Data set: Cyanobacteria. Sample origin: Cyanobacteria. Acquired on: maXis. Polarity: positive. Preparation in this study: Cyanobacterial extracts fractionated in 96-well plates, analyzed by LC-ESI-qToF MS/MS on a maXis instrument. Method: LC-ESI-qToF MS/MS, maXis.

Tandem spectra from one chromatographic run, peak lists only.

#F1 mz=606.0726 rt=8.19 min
113.055 19
155.146 12
159.095 12
163.143 17
210.122 12
213.220 12
265.248 22
278.174 12
282.278 100
301.757 13
304.257 17
315.738 18
321.232 29
322.237 13
324.745 18
325.211 40
326.214 18
380.312 18
456.878 16
562.444 12
603.406 13
604.415 23

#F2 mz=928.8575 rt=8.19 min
129.988 7
226.052 7
301.252 9
304.267 7
315.743 9
318.145 7
320.223 10
343.166 8
366.231 100
367.233 22
369.233 7
384.245 11
386.235 8
394.315 7
400.333 7
447.196 8
490.035 7
524.405 7
647.502 49
648.499 12
652.137 8
652.368 7

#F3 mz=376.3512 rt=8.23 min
114.091 100
129.961 28
131.086 30
136.055 25
139.035 35
195.113 47
209.129 28
215.099 24
236.160 25
237.137 24
244.167 27
246.970 25
262.169 24
293.329 24
299.162 28
327.122 24
346.144 29
355.779 34
356.278 24
373.260 24
374.276 51
374.376 24

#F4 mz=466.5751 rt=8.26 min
149.022 43
153.090 53
167.064 86
181.089 44
209.028 54
209.100 45
212.237 48
213.011 44
237.145 91
238.151 47
284.150 84
307.187 48
321.223 59
333.240 86
334.256 71
372.114 46
374.321 57
375.300 60
408.160 57
419.314 100
433.445 50
463.302 49

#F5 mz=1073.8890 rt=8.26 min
190.103 7
197.128 7
207.096 7
207.136 9
220.122 8
221.074 7
234.108 29
277.162 8
318.173 17
319.169 11
364.245 99
365.245 32
403.249 7
418.251 11
419.255 9
498.908 7
546.374 7
548.393 100
549.394 54
550.408 22
647.105 7
726.400 8

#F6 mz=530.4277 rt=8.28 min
107.055 6
137.058 6
141.080 6
207.136 6
223.125 17
288.914 6
300.226 13
310.226 6
325.708 7
330.195 7
330.243 11
344.203 6
346.234 100
347.236 19
348.248 39
376.334 7
377.321 9
393.340 6
404.309 6
430.289 8
442.118 6
513.406 7

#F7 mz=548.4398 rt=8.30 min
234.110 13
276.157 5
364.246 100
365.250 14
418.258 6
448.301 5

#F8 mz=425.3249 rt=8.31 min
126.090 60
141.059 54
149.098 100
150.025 51
155.084 51
164.985 53
179.096 78
198.144 56
201.167 62
207.015 65
211.150 91
251.107 54
263.182 63
265.243 55
268.122 84
285.252 71
301.139 62
349.271 51
365.316 51
377.033 56
383.218 77
397.142 57

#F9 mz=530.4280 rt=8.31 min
137.055 10
145.060 5
207.135 5
217.200 5
223.134 6
235.207 5
249.158 6
253.934 5
276.153 5
300.228 11
318.235 10
319.246 8
330.240 14
331.242 8
346.235 100
347.236 36
347.820 5
348.249 13
415.291 5
430.293 7
432.308 5
528.292 8

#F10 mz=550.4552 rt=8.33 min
234.108 5
262.140 8
276.156 9
318.246 4
336.253 6
360.211 4
364.245 100
365.248 26
366.247 5
419.259 4
448.307 10
548.389 5

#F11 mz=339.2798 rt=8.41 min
122.075 54
137.062 63
139.034 89
150.098 66
169.043 46
180.992 52
187.148 48
200.950 45
205.016 63
211.084 62
219.214 50
225.102 50
246.223 52
251.194 51
269.294 48
295.908 46
297.148 55
301.136 46
310.223 59
316.147 50
337.179 61
337.231 100

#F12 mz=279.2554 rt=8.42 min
97.101 33
109.106 37
125.129 31
128.101 35
129.089 30
157.103 38
159.127 38
161.136 34
161.183 30
184.170 36
189.164 35
203.213 40
220.128 32
241.107 32
243.045 36
245.224 39
246.286 30
247.237 80
259.181 30
263.238 68
265.256 49
277.174 100

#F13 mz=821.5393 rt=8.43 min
364.240 27
420.341 37
423.287 100
427.249 42

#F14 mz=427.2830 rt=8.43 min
104.892 73
137.136 97
141.059 64
144.081 71
153.127 65
159.080 69
172.997 75
175.108 65
197.075 75
222.128 65
244.142 64
270.176 79
271.155 69
273.207 67
307.278 64
315.111 100
357.277 65
398.086 67
409.308 81
424.290 97
425.275 93
425.312 72

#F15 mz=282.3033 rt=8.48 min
97.101 28
100.076 48
109.101 26
111.082 21
111.120 22
114.091 26
125.095 24
135.115 33
139.112 30
142.122 52
149.131 51
151.143 27
163.150 42
165.162 22
167.141 22
193.158 23
209.188 22
226.213 23
245.228 24
247.242 69
263.237 40
265.253 100

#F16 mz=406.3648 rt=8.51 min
109.101 77
116.061 80
135.121 85
137.134 68
145.105 75
150.022 83
151.100 72
161.137 100
209.137 72
223.067 100
224.153 71
231.144 75
237.146 71
259.239 78
263.134 86
287.947 68
310.956 69
311.229 74
319.194 71
336.255 83
339.286 82
386.350 75

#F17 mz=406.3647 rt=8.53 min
149.020 79
153.088 71
161.130 68
163.010 78
215.175 71
223.144 78
227.146 79
245.889 82
260.901 75
267.175 78
273.145 68
282.978 87
323.224 66
341.325 71
364.164 76
364.826 68
375.312 71
376.288 78
389.329 100
392.720 75
403.291 68
404.265 76

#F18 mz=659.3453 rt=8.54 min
73.882 14
111.117 12
158.957 14
161.127 13
225.078 13
259.162 13
302.172 100
303.177 19
315.178 16
347.256 21
352.198 14
365.251 14
406.317 15
428.310 13
432.307 55
433.307 16
444.813 16
457.363 13
478.312 35
479.320 21
502.310 14
655.934 13

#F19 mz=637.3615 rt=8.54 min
147.113 37
151.012 9
189.167 17
227.046 10
231.080 9
239.046 11
283.105 11
296.113 11
337.024 95
338.023 15
388.151 10
393.086 71
394.085 11
413.048 16
449.149 12
469.116 13
470.123 9
525.183 48
526.188 32
581.244 100
582.249 33
583.240 22

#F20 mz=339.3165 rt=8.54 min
100.993 94
109.095 83
111.008 66
124.118 94
174.009 83
209.108 89
231.141 66
252.123 100
262.824 70
272.054 85
279.234 74
291.199 85
314.930 79
323.253 83
337.128 75

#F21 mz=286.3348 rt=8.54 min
105.077 16
109.097 13
126.077 17
145.096 12
146.114 12
151.119 11
162.061 16
176.147 11
177.157 13
187.151 10
201.020 11
215.175 11
217.159 13
228.230 10
244.176 14
245.157 13
246.955 10
268.295 10
278.190 10
283.292 16
284.241 12
284.295 100

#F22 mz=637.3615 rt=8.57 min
132.105 9
147.115 21
151.060 9
163.013 13
239.048 24
295.209 9
318.273 9
337.020 100
338.022 35
339.285 10
341.288 12
393.087 73
394.090 10
420.311 8
469.119 19
470.108 9
525.175 28
526.174 8
581.240 48
582.245 30
598.700 9
634.444 10

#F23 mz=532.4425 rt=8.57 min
206.116 6
223.129 8
309.354 4
318.238 4
330.238 40
331.237 11
346.235 100
347.179 4
347.238 24
348.244 5
404.279 8
414.292 5
529.320 5
530.384 18

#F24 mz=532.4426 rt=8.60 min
141.028 8
150.088 7
167.113 8
186.107 8
235.134 8
238.229 9
300.230 9
318.216 9
330.237 17
346.159 7
346.234 100
347.233 17
348.237 11
402.293 7
404.281 9
405.318 8
417.220 8
430.283 12
430.334 9
462.317 8
462.861 8
530.380 11

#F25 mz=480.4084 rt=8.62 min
137.062 5
193.104 6
207.104 4
209.134 5
234.109 5
248.120 4
301.206 4
318.237 8
336.247 5
364.243 100
365.252 37
378.261 9
379.270 5
433.322 4
437.296 11
438.311 6
477.318 4
478.335 6
478.399 4

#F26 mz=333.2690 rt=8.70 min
109.099 73
123.116 91
136.168 69
138.131 64
149.035 66
160.975 63
178.987 66
190.040 61
196.071 67
222.788 66
229.166 67
233.887 70
250.186 83
260.856 63
295.199 100
299.230 64
302.687 64
307.875 69
312.294 78
317.280 88
317.312 63
331.194 66

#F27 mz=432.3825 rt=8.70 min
136.908 29
151.021 26
158.967 38
173.127 30
175.142 29
178.910 29
184.901 29
199.123 30
211.151 28
226.949 47
241.190 49
267.165 26
301.117 36
317.216 26
333.235 29
353.321 29
354.300 27
365.318 28
381.307 100
389.194 32
399.325 90
417.338 35

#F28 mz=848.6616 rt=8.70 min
124.127 6
155.099 6
324.167 12
333.236 6
358.207 6
362.923 6
413.274 7
413.351 6
414.314 6
420.348 7
424.922 6
432.340 7
433.279 6
435.286 100
435.357 9
436.291 45
436.351 6
437.295 11
439.785 7
440.805 6
441.329 8
453.296 17

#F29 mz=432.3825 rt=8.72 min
95.087 30
133.095 35
146.104 27
197.137 33
205.124 26
225.087 27
241.193 30
247.164 26
259.168 32
321.252 26
322.141 26
333.239 58
334.251 37
350.311 32
353.320 37
371.331 48
381.272 28
382.319 26
399.324 100
400.327 32
412.283 31
417.333 44

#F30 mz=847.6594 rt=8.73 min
137.055 18
169.028 11
171.114 11
197.112 12
217.100 11
280.269 12
348.964 12
383.241 12
415.280 12
420.351 13
420.903 12
432.346 100
433.349 36
434.350 15
435.284 71
435.364 40
436.291 38
436.367 30
437.366 13
450.284 18
476.340 19
756.398 11
